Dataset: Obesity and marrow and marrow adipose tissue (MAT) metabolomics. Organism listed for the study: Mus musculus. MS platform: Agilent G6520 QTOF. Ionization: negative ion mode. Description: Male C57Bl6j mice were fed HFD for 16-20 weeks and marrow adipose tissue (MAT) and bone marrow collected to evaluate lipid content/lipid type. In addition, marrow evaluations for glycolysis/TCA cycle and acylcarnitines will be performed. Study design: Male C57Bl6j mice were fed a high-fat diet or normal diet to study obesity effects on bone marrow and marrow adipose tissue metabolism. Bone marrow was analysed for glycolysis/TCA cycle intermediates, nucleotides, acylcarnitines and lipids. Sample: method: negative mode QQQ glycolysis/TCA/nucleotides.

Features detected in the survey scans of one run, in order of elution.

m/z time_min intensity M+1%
431.184 16.24 9.7e2 -
475.273 16.24 9.6e2 -
500.266 16.24 9.4e2 -
459.211 16.24 8.9e2 -
391.122 16.24 8.0e2 -
546.312 16.25 9.1e2 -
177.041 16.25 7.7e2 -
256.239 16.27 1.4e3 -
332.919 16.27 1.4e3 -
458.227 16.27 9.1e2 -
511.288 16.27 8.4e2 -
471.261 16.29 1.4e3 -
636.361 16.29 8.9e2 -
581.356 16.29 8.0e2 -
253.017 16.30 1.5e3 -
132.869 16.30 1.4e3 -
474.254 16.30 1.3e3 -
637.348 16.30 1.2e3 -
543.291 16.30 9.1e2 -
415.182 16.30 8.7e2 -
408.284 16.30 8.3e2 -
270.933 16.30 8.2e2 -
348.878 16.32 1.5e3 -
356.998 16.32 1.1e3 -
418.236 16.32 1.1e3 -
330.977 16.34 1.1e3 -
195.039 16.34 1.0e3 -
464.270 16.34 8.6e2 -
459.309 16.35 1.0e3 -
435.288 16.35 1.0e3 -
477.274 16.35 7.9e2 -
326.026 16.37 1.5e3 -
310.107 16.37 7.9e2 -
415.188 16.37 7.7e2 -
289.098 16.39 1.2e3 -
417.192 16.39 8.3e2 -
390.257 16.39 8.0e2 -
502.264 16.40 1.6e3 -
699.355 16.40 1.2e3 -
491.276 16.40 1.1e3 -
